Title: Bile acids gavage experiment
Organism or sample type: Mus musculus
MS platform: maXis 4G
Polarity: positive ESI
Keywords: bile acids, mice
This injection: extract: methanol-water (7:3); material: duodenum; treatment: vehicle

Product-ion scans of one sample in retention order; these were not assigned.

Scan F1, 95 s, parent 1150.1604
229.1525 9999;
230.1577 1888;
231.1682 1387

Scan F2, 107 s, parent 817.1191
119.0466 575;
136.0750 3152;
137.0607 2209;
179.0667 2976;
191.0874 521;
196.0947 5561;
197.0983 904;
474.2503 584;
500.9889 603;
575.4564 612;
622.0290 9999;
623.0272 2073;
624.0052 594;
624.0721 603

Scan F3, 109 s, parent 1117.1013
136.0765 713;
137.0558 316;
156.0792 417;
164.0781 340;
179.0683 1306;
196.0972 9999;
197.0997 1684;
281.1071 320;
676.3521 408;
869.4249 316;
907.3210 359;
921.9943 660

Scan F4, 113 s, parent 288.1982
86.0600 509;
86.0984 555;
88.0420 437;
94.0391 542;
95.0259 2088;
98.9881 379;
112.0511 7987;
116.0628 424;
119.0298 718;
120.0829 424;
136.0609 9999;
137.0667 1952;
143.9637 418;
171.0099 424;
173.0906 509;
185.0918 392;
196.1544 450;
205.9272 444

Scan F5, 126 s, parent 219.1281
83.0599 312;
86.0982 939;
93.0445 633;
95.0629 455;
110.0723 9999;
111.0742 350;
156.0774 5292;
157.0790 621

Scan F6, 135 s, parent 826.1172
188.0690 5644;
189.0750 630;
205.0949 2524;
206.1011 468;
621.9372 327;
622.0272 9999;
623.0301 1706

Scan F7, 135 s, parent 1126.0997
159.0932 347;
188.0705 8427;
189.0763 952;
205.0972 9999;
206.0969 983;
207.0994 334;
922.0172 1494;
923.0155 524

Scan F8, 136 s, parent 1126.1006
146.0594 570;
188.0703 7489;
189.0725 1188;
205.0970 9999;
206.1011 857;
922.0059 1557

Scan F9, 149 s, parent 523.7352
129.1025 2844;
136.0705 2024;
181.0598 1409;
189.0879 1371;
199.0705 2313;
204.1351 1810;
213.1177 1493;
217.0815 9999;
230.1142 1875;
231.0967 1800;
245.0743 6201;
246.0851 1885;
288.1142 1521;
312.1209 2043;
402.2325 4990;
403.2312 1763;
473.2663 3320;
521.2757 1455

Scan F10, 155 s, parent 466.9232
98.0598 2457;
102.0575 1880;
110.0728 2479;
116.0725 2073;
120.0817 3213;
126.0547 2946;
127.0864 8276;
129.1018 3596;
133.0569 1872;
155.0820 9999;
156.0820 3344;
157.0997 1510;
167.1150 1606;
195.1146 3271;
203.1059 2250;
219.1427 1488;
247.1495 1503;
279.1334 1947

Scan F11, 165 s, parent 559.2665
129.1012 3015;
183.1486 6518;
187.1034 2174;
200.1366 2217;
201.1253 2328;
203.1016 3581;
211.1451 3325;
217.1174 3264;
227.1738 2225;
244.1325 2722;
245.1119 9999;
272.1745 4416;
304.1461 4982;
316.1475 2208;
342.1772 3093;
343.1554 2389;
502.7213 2705;
557.2900 4648

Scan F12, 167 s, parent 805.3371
129.1013 5678;
187.1079 824;
213.0830 1421;
217.1170 749;
226.1192 1878;
227.1152 667;
244.1261 3347;
330.1534 898;
344.1315 1482;
355.1602 1490;
373.1722 1295;
374.1690 863;
433.1732 3789;
434.1784 693;
561.2640 741;
716.2998 763;
803.3929 1426;
805.3366 9999

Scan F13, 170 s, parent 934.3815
229.1545 652;
244.1315 733;
274.1193 479;
360.1336 565;
373.1692 894;
390.1655 565;
419.1707 1125;
540.1992 577;
555.2509 745;
562.2150 1460;
585.2432 560;
677.3328 548;
732.2955 646;
786.3918 536;
787.3361 485;
931.4275 1241;
932.4395 485;
934.3790 9999

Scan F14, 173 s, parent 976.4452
166.0901 762;
187.1024 651;
203.0948 866;
204.0903 881;
215.1322 607;
230.1118 651;
255.1423 644;
277.1168 607;
343.2035 1539;
344.1645 600;
458.2264 1058;
513.2080 607;
561.2603 666;
612.2751 651;
657.3654 637;
838.3737 629;
974.4968 733;
976.4501 9999

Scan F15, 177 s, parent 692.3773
138.0572 1470;
187.1080 2480;
201.1237 2446;
241.0831 2285;
245.1151 1444;
259.0908 1725;
342.1277 5014;
345.1811 1937;
360.1421 1733;
361.1456 1767;
376.1848 9999;
413.1603 4775;
414.1769 1452;
431.1797 2370;
689.3377 2761;
689.3995 1971;
690.3647 4357;
692.3751 2549

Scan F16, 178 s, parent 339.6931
84.0820 674;
110.0716 1085;
120.0818 1680;
129.1018 2380;
130.0878 1296;
136.0756 9999;
137.0797 906;
147.1125 1780;
171.1147 1985;
173.1281 780;
181.0969 2180;
187.1439 2800;
188.0576 660;
193.0966 3630;
197.1290 590;
199.1069 1099;
204.1344 744;
206.0669 862

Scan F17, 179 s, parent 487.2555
102.0568 1847;
129.1019 3459;
143.1176 1791;
146.0633 1987;
147.0755 2076;
171.1104 1869;
201.1236 3642;
213.1243 1680;
215.1386 1891;
229.1156 3657;
229.1549 2180;
242.1509 2961;
243.1335 2357;
244.1292 2009;
272.1237 9999;
343.1942 1936;
371.1876 2320;
374.1384 1780

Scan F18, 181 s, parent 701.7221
169.0964 1185;
203.0997 663;
215.1397 1006;
240.1338 3029;
241.0817 1686;
259.0911 1317;
311.1690 866;
316.1096 1037;
342.1266 9623;
343.1352 1704;
360.1394 3928;
361.1465 1084;
413.1645 9999;
414.1673 2206;
415.1725 818;
431.1758 3466;
432.1759 862;
479.2572 1510

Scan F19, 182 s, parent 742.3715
86.0979 678;
129.1006 959;
186.1260 666;
187.1095 1120;
201.1236 745;
214.1169 752;
230.1080 708;
231.0947 906;
270.1094 1041;
384.1483 1528;
385.1710 1180;
403.1819 820;
455.2277 891;
466.1960 865;
483.2210 1629;
558.2510 9999;
559.2503 2120;
742.3734 2783

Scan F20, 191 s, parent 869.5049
172.0634 576;
180.0992 619;
217.1149 1388;
227.1057 1509;
229.1499 730;
240.1391 653;
251.1377 807;
263.1382 576;
318.1780 1701;
340.1920 720;
377.1450 2510;
431.2567 701;
439.2474 657;
470.2217 1102;
640.3411 890;
657.3605 4226;
658.3564 1639;
869.5072 9999

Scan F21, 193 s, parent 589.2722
86.0977 2827;
136.0786 2573;
147.0752 2470;
157.1327 9999;
173.1305 2693;
185.1260 5864;
187.1084 4836;
201.1224 3564;
211.1456 3259;
215.1358 2693;
228.1355 2500;
229.1511 2544;
245.1275 2619;
272.1706 5839;
329.1855 2566;
344.1804 3169;
387.2231 3401;
413.2366 2925

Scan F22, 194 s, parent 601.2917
129.1001 2003;
130.0515 2252;
143.1181 3073;
171.1114 3335;
173.1290 2707;
201.1220 9189;
215.1407 3310;
228.1336 9687;
229.1160 4443;
263.0869 5922;
279.1347 2383;
286.1396 3125;
313.2215 9008;
341.2161 9999;
428.2453 1954;
433.1917 2352;
456.2457 4436;
599.3812 4797

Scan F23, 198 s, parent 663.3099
129.1028 1476;
171.1081 1208;
202.0806 2507;
229.1210 1382;
245.1110 1888;
263.1373 2226;
285.1193 1839;
303.1290 2688;
368.1562 1237;
386.1653 1678;
517.2073 1476;
535.2172 1579;
628.3416 9999;
629.3486 2507;
660.3608 1654;
661.3174 1302;
661.3669 1810;
663.3167 1703

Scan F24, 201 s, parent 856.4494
229.1559 4238;
299.1683 1181;
330.1383 1024;
357.2086 1393;
398.2007 1052;
413.2178 1015;
415.2292 2093;
443.2235 3398;
500.2473 1647;
501.2473 1194;
517.2717 1278;
539.2610 1052;
610.2897 3283;
611.2848 2883;
628.3055 8808;
629.3061 4091;
641.3592 1037;
856.4504 9999

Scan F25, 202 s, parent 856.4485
228.1319 1500;
229.1539 5771;
314.1452 1811;
387.2196 1431;
398.1978 1329;
415.2279 3872;
443.2200 4665;
500.2504 2868;
517.2704 1874;
583.2800 1290;
600.2951 1477;
610.2850 3593;
611.2907 2605;
612.2899 1804;
628.3036 7641;
629.3051 3903;
839.4006 1407;
856.4522 9999

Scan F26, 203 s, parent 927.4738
101.0709 1092;
187.1060 1317;
204.0862 1742;
215.1389 1606;
244.1263 1155;
342.1358 1137;
358.1695 1047;
413.1586 1164;
440.2143 1327;
457.2281 1922;
471.2557 7626;
472.2533 2563;
586.2845 2663;
781.3986 2383;
781.4279 3005;
782.4454 1246;
924.0352 1038;
927.4855 9999

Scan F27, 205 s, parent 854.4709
187.1071 1556;
229.1188 1026;
341.2151 1200;
442.1942 1942;
527.2979 958;
538.2635 2895;
539.2661 933;
540.3021 1073;
555.2891 6288;
628.2960 1136;
640.3730 942;
650.3591 950;
651.3517 4970;
652.3487 950;
668.3726 9999;
669.3774 3816;
670.3633 1064;
854.4795 2261

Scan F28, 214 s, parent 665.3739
120.0661 1354;
129.1003 1296;
201.1231 4982;
219.1328 4643;
229.1166 9999;
229.1547 715;
258.1406 691;
330.1630 1450;
330.2005 841;
387.1836 1579;
458.2591 818;
486.2551 2470;
599.3358 1125;
600.3415 1036;
603.3162 2156;
604.3193 684;
605.8469 905;
665.3721 1440

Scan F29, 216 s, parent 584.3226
86.0978 513;
129.1023 745;
183.1476 8129;
184.1521 846;
195.1091 746;
211.1433 7470;
212.1472 1021;
227.1001 589;
229.1535 1059;
245.1260 550;
284.1949 545;
308.1963 778;
357.2137 1179;
424.2200 842;
479.2535 9999;
479.7553 5317;
480.2573 1429;
584.3205 887

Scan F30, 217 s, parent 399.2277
86.0974 2062;
120.0815 2917;
129.1008 1116;
130.0485 2671;
143.1177 3401;
147.0740 3134;
167.0825 1631;
171.1136 1297;
184.1064 1618;
201.1259 1240;
211.1404 1367;
212.1020 9999;
214.1185 3408;
229.1530 4978;
260.1561 1564;
280.1643 1669;
325.1881 2497;
326.1855 1023

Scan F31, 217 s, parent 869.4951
187.1057 1701;
272.1600 4736;
371.2252 2224;
467.2539 3178;
481.2712 2342;
485.2649 2474;
553.2613 2783;
570.2864 3994;
570.3627 3103;
571.3643 1709;
580.3431 8085;
581.3384 3091;
598.3538 9301;
599.3539 2568;
666.3457 4609;
683.3710 9999;
684.3746 2474;
869.4882 7319

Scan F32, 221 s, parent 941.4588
183.1542 790;
187.1066 784;
204.0867 803;
211.1480 1007;
227.1031 796;
293.1036 937;
298.1748 1395;
374.2056 2160;
411.2554 765;
503.2457 3613;
504.2502 778;
531.2036 867;
532.2213 784;
703.3717 1045;
741.3456 9999;
742.3434 1739;
743.3449 1466;
941.4652 4709

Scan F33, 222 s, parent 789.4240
110.0717 1152;
136.0741 2040;
157.1305 1535;
201.1204 1339;
211.1438 1604;
213.1189 1186;
215.1406 1698;
229.1545 1229;
243.1352 1518;
300.1621 1229;
316.1475 1330;
357.1751 2098;
357.2202 1160;
385.2147 1664;
389.1834 1203;
457.2493 1638;
787.4501 1177;
789.4280 9999

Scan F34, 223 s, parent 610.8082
110.0740 2196;
129.1041 2656;
136.0749 3066;
159.0930 9999;
169.1325 1826;
173.1279 1955;
183.1491 4055;
187.0712 3017;
201.1189 3220;
211.1437 2505;
216.1001 2539;
229.1158 4062;
251.1015 2719;
259.1259 2247;
294.1780 2084;
299.1710 1904;
316.1281 2398;
376.1459 1859

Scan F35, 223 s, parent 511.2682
86.0980 2715;
116.0749 1263;
120.0811 2644;
129.1018 2597;
157.1334 9999;
175.1152 1428;
183.1472 1227;
185.1275 5107;
201.1226 4619;
213.1598 1471;
215.1386 1731;
229.1179 2273;
229.1539 1774;
259.1414 1518;
300.1549 2771;
347.2013 1354;
438.2681 1514;
494.2695 1439

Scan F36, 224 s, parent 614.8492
86.0974 2031;
120.0784 2824;
129.1011 2856;
159.0896 3300;
201.1237 8905;
211.1451 2690;
213.0856 2285;
215.1376 5205;
229.1181 9999;
242.1490 3586;
244.1284 5063;
251.1013 4760;
259.1275 5483;
302.1488 6752;
387.1842 2119;
441.1978 3205;
486.2696 2563;
502.2726 2135

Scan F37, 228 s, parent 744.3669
229.1492 1009;
247.1077 7348;
248.1149 1598;
260.0839 1534;
283.1766 3000;
402.1592 4260;
403.1601 1128;
482.2921 1106;
497.2308 1027;
510.2861 1675;
515.2455 3174;
529.2752 9999;
530.2820 2141;
553.2939 3825;
554.2994 1319;
614.3068 1444;
741.4054 1211;
742.4077 1326

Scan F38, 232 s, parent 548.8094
86.0979 1069;
104.0545 409;
129.1011 809;
156.0743 461;
159.0922 483;
173.1282 921;
201.1208 940;
215.1371 592;
217.1317 413;
229.1487 435;
237.1305 728;
256.0011 399;
263.1385 9999;
264.1412 1786;
288.1097 371;
306.1562 453;
494.2707 1147;
508.2760 682

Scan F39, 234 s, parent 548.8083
86.1000 1039;
116.0759 453;
129.1049 472;
136.0739 500;
187.1042 505;
197.1295 503;
201.1243 806;
215.1208 914;
229.1519 869;
230.1552 561;
237.1342 825;
240.1317 472;
243.1153 851;
263.1387 9999;
264.1401 1153;
324.1670 789;
494.2634 787;
495.2682 500

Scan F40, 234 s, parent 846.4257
186.0723 602;
204.0863 525;
229.1509 878;
244.1280 9999;
245.1332 1974;
249.1030 684;
280.1391 490;
286.1338 594;
357.2190 740;
458.2400 589;
459.2466 477;
502.2027 507;
681.3572 460;
832.3968 469;
843.5075 512;
844.3635 495;
844.4537 576;
846.4307 2176

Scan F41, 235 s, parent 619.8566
86.0985 600;
143.1213 450;
157.0964 657;
159.1130 510;
166.0848 464;
173.1241 455;
187.1075 491;
201.1212 1001;
229.1533 9999;
230.1571 1017;
231.0947 442;
245.1122 594;
263.1343 758;
270.1819 908;
328.1701 513;
357.2079 545;
397.2122 510;
540.0038 578

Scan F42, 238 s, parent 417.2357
86.1002 1601;
104.0525 1197;
120.0818 9999;
121.0846 1507;
129.1058 1053;
133.0315 2312;
136.0780 848;
150.0591 2898;
157.1066 1324;
225.1725 2062;
229.1214 931;
242.1976 1763;
253.1637 2173;
270.1931 1590;
274.1511 1014;
355.2799 1990;
356.2839 942;
383.2774 3376

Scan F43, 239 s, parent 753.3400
86.0991 1744;
104.0578 998;
129.1019 2206;
147.0777 1023;
173.0931 1350;
187.1077 3296;
226.1283 1149;
230.1111 1166;
244.1273 1250;
261.1625 1015;
274.1339 1174;
279.1331 9999;
313.1819 1015;
381.1479 1099;
394.1587 1804;
526.3224 1426;
749.3785 1183;
750.3768 1603

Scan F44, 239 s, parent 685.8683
136.0726 1261;
187.1445 4558;
197.1280 2973;
199.1785 887;
213.1269 882;
215.1393 9999;
217.1392 1007;
227.1756 1016;
229.1572 1307;
254.1489 1090;
272.1586 1205;
310.2101 7436;
311.2106 1044;
343.1941 4231;
463.2843 1843;
641.3492 1020;
652.3442 1797;
685.8678 2406

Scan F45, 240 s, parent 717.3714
132.0994 740;
143.1163 771;
147.0795 1017;
186.0858 790;
228.1397 594;
229.1523 9999;
230.1595 937;
231.1585 721;
243.1189 586;
245.1172 605;
261.1573 663;
263.1371 1157;
270.1812 848;
277.1568 648;
369.2476 705;
378.1616 698;
676.3769 644;
717.3760 624

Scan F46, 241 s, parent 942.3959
147.1130 992;
215.1376 646;
369.1218 772;
388.0932 1352;
473.1804 858;
501.1814 1878;
502.1812 594;
572.2202 2788;
573.2160 683;
643.2570 4013;
644.2556 1666;
756.3455 2405;
757.3466 840;
855.4085 866;
856.4067 821;
940.4589 594;
940.5475 594;
942.3981 9999

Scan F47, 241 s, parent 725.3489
129.1054 3366;
130.0505 1848;
136.0773 2842;
147.0808 2461;
169.0969 1761;
185.1244 1693;
186.1253 1658;
195.1078 1778;
201.1213 2522;
213.0872 3955;
217.0802 1960;
229.1501 2866;
233.1635 1701;
263.1374 1744;
266.1102 1795;
284.1221 9999;
285.1268 3022;
397.2036 3859

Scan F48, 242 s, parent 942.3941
369.1236 1533;
388.0969 2058;
473.1848 1365;
501.1794 5414;
502.1825 1875;
572.2213 3947;
573.2166 1161;
643.2530 5522;
644.2559 1828;
756.3387 3383;
757.3404 1929;
815.2836 734;
855.4066 2646;
856.4081 1380;
930.3105 962;
931.3119 1044;
940.4112 695;
942.4005 9999

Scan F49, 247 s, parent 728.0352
104.0558 1457;
116.0752 1192;
120.0835 1698;
129.0651 978;
158.0983 1587;
183.1455 1621;
185.0892 995;
199.1806 1158;
201.1268 1913;
203.1206 9999;
215.1408 1474;
229.1565 1072;
231.1126 4218;
263.1374 1072;
286.1672 1046;
429.1742 1286;
513.2273 3747;
613.3385 1183

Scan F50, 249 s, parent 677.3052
86.0991 808;
129.1045 581;
159.0947 579;
173.1279 412;
199.1819 524;
203.1180 2076;
213.1575 434;
215.1405 699;
227.1738 536;
229.1554 397;
231.1116 711;
263.1391 1138;
297.1245 591;
302.1432 676;
451.1971 9999;
452.2038 2295;
453.2019 679;
528.3207 449

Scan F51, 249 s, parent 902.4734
221.0936 556;
226.1137 993;
285.1909 575;
357.1748 698;
357.2125 9999;
358.2157 1244;
359.2195 954;
429.2112 423;
470.3024 527;
479.2558 527;
541.2841 513;
555.3297 437;
585.3305 584;
745.3286 542;
798.4479 494;
900.3993 908;
900.5189 736;
902.4734 1074

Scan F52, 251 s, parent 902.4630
129.1000 349;
177.0562 397;
192.0935 431;
204.0864 462;
226.1179 392;
357.1517 621;
357.2117 9999;
358.2122 2221;
462.2631 543;
470.2919 535;
480.2638 643;
488.2417 354;
526.2474 380;
656.3495 621;
730.7162 397;
878.4087 367;
899.4695 483;
900.4948 431

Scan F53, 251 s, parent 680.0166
86.0985 1902;
104.0516 4152;
120.0826 1732;
129.1022 2524;
155.0812 2805;
158.1038 1798;
169.0976 1836;
203.1205 9999;
215.1380 2383;
231.1144 3183;
244.1347 1610;
297.1199 1610;
302.1518 2269;
346.1013 1704;
451.1931 6249;
452.2076 2213;
457.2442 1534;
622.0254 1798

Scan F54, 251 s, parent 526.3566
86.0980 945;
120.0831 697;
129.1034 1622;
130.0855 3950;
143.1177 4377;
171.1120 9999;
172.1131 658;
185.1294 775;
199.1750 690;
211.1812 876;
217.1338 537;
226.1189 626;
227.1737 547;
229.1527 514;
239.1712 687;
243.1680 1104;
284.1950 4113;
285.1966 1205

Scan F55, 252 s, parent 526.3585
86.0984 1050;
120.0821 2418;
129.1038 927;
130.0634 804;
130.0860 4499;
131.0863 972;
136.0744 927;
143.1167 7109;
166.0864 1016;
171.1126 9999;
172.1168 798;
183.1480 804;
199.1039 815;
213.1578 944;
239.1677 1803;
243.1698 3322;
244.1687 826;
284.1959 4628

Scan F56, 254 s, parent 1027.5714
279.1358 1322;
280.1371 425;
462.2645 1572;
480.2759 9999;
481.2805 1440;
498.2870 2112;
499.2927 373;
512.2660 355;
514.2839 1124;
515.2834 444;
516.2974 6337;
517.2992 1691;
518.2974 359

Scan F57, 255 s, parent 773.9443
337.2477 331;
462.2656 2084;
463.2673 696;
480.2763 9999;
481.2790 2768;
482.2780 898;
498.2865 1518;
499.2897 536;
516.2966 1946;
517.3035 541

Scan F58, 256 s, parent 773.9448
337.2514 311;
462.2654 2030;
463.2689 650;
480.2761 9999;
481.2787 3215;
482.2792 722;
498.2845 1787;
499.2883 624;
516.2984 1640;
517.3026 468

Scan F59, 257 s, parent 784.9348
462.2656 1789;
463.2705 440;
480.2753 9999;
481.2790 2834;
482.2778 889;
498.2907 1728;
499.2901 898;
516.2977 2798;
517.3032 807;
518.3042 330;
533.3226 429;
538.2805 3315;
539.2800 983

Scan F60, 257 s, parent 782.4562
462.2631 1365;
463.2655 417;
480.2747 9999;
481.2810 3423;
482.2759 835;
498.2865 2261;
499.2941 635;
516.2961 3108;
517.2957 943;
520.2672 317;
533.3239 564;
538.2781 2551;
539.2789 504

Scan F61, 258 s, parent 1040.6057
462.2634 498;
480.2760 9999;
481.2810 2851;
482.2648 699;
484.2786 406;
498.2901 2983;
499.2908 630;
500.3016 424;
516.2984 5097;
517.3016 1378;
518.2946 462;
533.3242 980;
538.2791 2203;
539.2819 939;
1031.5902 8149;
1032.5945 5385;
1033.5919 2450;
1034.6017 1205

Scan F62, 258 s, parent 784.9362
462.2666 1306;
463.2667 531;
480.2751 9999;
481.2793 2041;
482.2757 861;
498.2867 2524;
499.2899 575;
516.2973 1584;
517.3019 680;
533.3235 527;
538.2782 2240;
539.2805 799

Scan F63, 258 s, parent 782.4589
126.0210 328;
462.2654 1367;
463.2699 356;
480.2758 9999;
481.2802 2541;
482.2754 736;
498.2865 2236;
499.2854 640;
500.2888 401;
516.2975 2245;
517.2977 542;
533.3223 573;
538.2787 2253;
539.2814 628

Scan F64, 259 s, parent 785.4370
126.0213 436;
355.2572 366;
462.2634 2284;
463.2672 638;
464.2673 398;
480.2762 9999;
481.2791 4069;
482.2759 1055;
498.2877 2494;
499.2895 878;
516.2961 1716;
517.2997 635;
518.3008 388;
533.3302 456;
538.2787 3313;
539.2816 1124

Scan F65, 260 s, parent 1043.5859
462.2680 1081;
480.2765 9999;
481.2788 2734;
482.2787 937;
498.2884 3794;
499.2914 798;
516.3022 3725;
517.2993 1243;
518.3065 442;
532.2892 423;
533.3296 811;
538.2808 2710;
539.2906 792;
1031.5969 8349;
1032.5930 4804;
1033.6000 2761;
1034.5920 962;
1035.5894 438

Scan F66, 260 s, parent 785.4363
126.0209 425;
355.2649 351;
462.2681 1692;
463.2679 701;
480.2757 9999;
481.2786 3752;
482.2705 1365;
483.2753 333;
498.2875 3230;
499.2928 711;
516.2946 1942;
517.3006 787;
518.2997 337;
533.3206 840;
538.2802 2729;
539.2840 761;
540.2769 329

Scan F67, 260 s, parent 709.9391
86.0993 1584;
186.1258 757;
212.1031 870;
214.1173 9999;
215.1213 1866;
244.1334 735;
244.1606 3733;
299.2041 4194;
300.2118 1174;
325.1881 820;
327.2004 5112;
428.2119 714;
480.2693 1082;
481.2741 828;
500.2810 622;
546.8397 1627;
603.3982 1202;
709.9365 1387

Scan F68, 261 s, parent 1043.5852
462.2654 954;
480.2757 9999;
481.2804 3098;
482.2766 1134;
498.2874 3154;
499.2817 781;
516.2958 4177;
517.2977 1525;
518.2941 654;
533.3266 1412;
534.3277 578;
538.2800 3571;
539.2805 1437;
540.2998 516;
1031.5897 6913;
1032.5992 5610;
1033.5941 2829;
1034.6085 884

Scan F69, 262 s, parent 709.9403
126.0204 1156;
130.0682 858;
149.0534 786;
213.1665 795;
214.1174 9999;
215.1237 840;
229.1225 786;
229.1582 867;
244.1643 4382;
282.1786 786;
299.2036 1554;
318.1797 876;
327.2008 5927;
357.2349 876;
415.2513 804;
462.2709 2159;
480.2775 2636;
539.2528 1346

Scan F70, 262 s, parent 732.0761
120.0846 959;
126.0213 788;
147.0698 805;
213.1679 545;
215.1049 992;
244.1272 9999;
245.1305 1455;
246.1294 577;
296.1244 691;
311.1717 756;
315.1610 796;
316.1720 911;
413.1682 618;
440.2987 545;
462.2599 545;
480.2738 1317;
481.2837 691;
586.2917 577

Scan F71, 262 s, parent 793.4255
126.0225 740;
337.2449 520;
355.2575 386;
462.2617 2651;
463.2680 875;
464.2691 627;
480.2755 9999;
481.2776 2287;
482.2789 788;
498.2822 2149;
499.2948 823;
516.3043 1230;
517.3027 475;
533.3044 424;
533.3402 451;
538.2795 4677;
539.2814 1478;
540.2809 699

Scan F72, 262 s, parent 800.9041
126.0145 749;
201.1258 501;
263.1266 519;
337.2518 795;
355.2613 1025;
429.2294 1126;
462.2641 2881;
463.2686 1117;
464.2625 515;
480.2769 9999;
481.2823 3759;
482.2783 1213;
498.2844 2021;
516.2941 923;
533.3265 547;
538.2845 1020;
539.2725 496;
542.3107 588

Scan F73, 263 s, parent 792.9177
215.1405 347;
337.2516 536;
462.2653 2087;
464.2553 636;
480.2295 347;
480.2744 9999;
481.2783 2097;
482.2755 942;
498.2922 2180;
499.2868 1268;
500.2935 361;
516.2979 2167;
517.3055 536;
531.3024 388;
533.3191 595;
535.3351 454;
538.2816 4260;
539.2874 1142

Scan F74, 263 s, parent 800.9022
120.0783 488;
126.0207 784;
314.1655 457;
450.2543 509;
462.2626 2376;
463.2727 696;
480.2749 9999;
480.3398 570;
481.2815 4170;
482.2768 653;
496.2691 540;
498.2912 1715;
499.2858 1006;
516.2910 857;
533.3165 653;
538.2824 1998;
539.2818 609;
542.3146 718
